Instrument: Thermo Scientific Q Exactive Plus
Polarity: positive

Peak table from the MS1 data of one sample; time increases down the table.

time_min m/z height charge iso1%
11.31 608.2185 1.3e6 - -
11.31 601.0477 1.3e6 - -
11.31 608.3859 1.2e6 - -
11.31 532.9730 8.5e5 3 66
11.31 600.7135 6.3e5 - -
11.31 608.0517 5.1e5 - -
11.31 588.5355 4.9e5 - -
11.32 631.0407 2.8e6 3 91
11.32 348.2745 2.8e6 1 19
11.32 572.6740 1.7e6 - -
11.32 295.2269 1.1e6 - -
11.32 615.5564 1.0e6 - -
11.32 625.3656 1.0e6 3 91
11.32 353.2299 9.4e5 - -
11.32 560.9889 8.7e5 3 78
11.32 622.8945 8.2e5 - -
11.32 195.1380 7.5e5 - -
11.32 614.0145 7.3e5 3 95
11.32 619.6899 7.0e5 3 108
11.32 622.7262 5.5e5 3 182
11.32 595.8739 5.1e5 - -
11.32 596.0401 5.1e5 - -
11.33 373.2739 2.8e6 1 27
11.33 645.7161 2.3e6 3 103
11.33 640.0409 9.0e5 3 95
11.33 566.6645 8.6e5 3 68
11.33 630.3996 8.4e5 - -
11.33 630.2317 8.3e5 - -
11.33 547.6482 8.0e5 3 99
11.33 634.3655 7.4e5 3 96
11.33 628.6900 6.6e5 3 103
11.33 637.9055 5.3e5 - -
11.33 623.3073 4.7e5 - -
11.35 426.3219 1.2e6 - -
11.35 403.1026 1.1e6 - -
11.35 581.3398 8.2e5 - -
11.35 637.7367 7.1e5 - -
11.36 405.2636 2.6e6 1 23
11.36 538.3376 2.4e6 1 30
11.36 660.3915 2.2e6 3 96
11.36 368.2644 9.9e5 1 15
11.36 422.2899 8.7e5 - -
11.36 562.3242 8.3e5 3 71
11.36 654.7166 7.4e5 3 100
11.36 567.9332 6.8e5 - -
11.36 643.6998 6.4e5 - -
11.36 649.0411 5.6e5 3 123
11.36 351.2380 5.2e5 - -
11.37 675.0671 2.0e6 3 104
11.37 576.9993 7.3e5 - -
11.37 574.5097 6.7e5 - -
11.37 586.9443 6.5e5 - -
11.37 580.6564 6.2e5 - -
11.37 663.7161 5.7e5 3 92
11.37 669.7261 5.6e5 3 72
11.39 689.7424 1.8e6 3 106
11.39 418.1894 1.4e6 - -
11.39 599.5229 8.1e5 - -
11.39 684.0670 4.6e5 3 119
11.40 704.4177 1.4e6 3 116
11.40 591.6745 8.7e5 3 74
11.41 543.8284 1.8e6 - -
11.41 719.0931 1.3e6 3 109
11.41 606.3495 1.0e6 3 74
11.41 679.7264 7.6e5 3 92
11.41 713.4177 5.4e5 3 82
11.41 488.7959 5.3e5 2 72
11.41 489.0468 5.2e5 - -
11.41 698.7420 4.9e5 - -
11.41 544.5805 4.7e5 - -
11.43 555.0860 2.3e6 - -
11.43 554.8353 1.7e6 2 87
11.43 607.3123 1.7e6 1 39
11.43 733.7682 1.2e6 3 103
11.43 237.0756 1.0e6 - -
11.43 621.0249 9.9e5 3 94
11.43 500.0538 8.9e5 - -
11.43 499.8026 7.5e5 2 67
11.43 694.4019 7.4e5 3 95
11.43 394.2257 7.3e5 - -
11.43 555.5868 6.0e5 - -
11.43 385.0909 5.9e5 - -
11.43 542.3161 5.8e5 - -
11.43 643.3622 5.6e5 - -
11.43 728.4272 4.8e5 - -
11.44 577.0988 2.5e6 2 37
11.44 566.0926 2.4e6 - -
11.44 576.8480 2.2e6 2 66
11.44 565.8416 2.0e6 2 76
11.44 522.0663 1.3e6 - -
11.44 510.8088 1.2e6 2 70
11.44 511.0597 1.1e6 - -
11.44 748.4436 1.0e6 3 100
11.44 635.7002 9.4e5 3 87
11.44 564.3290 8.5e5 - -
11.44 572.8423 7.7e5 - -
11.44 549.0660 6.8e5 - -
11.44 566.5936 6.8e5 - -
11.44 548.8145 6.7e5 - -
11.44 557.5792 6.5e5 - -
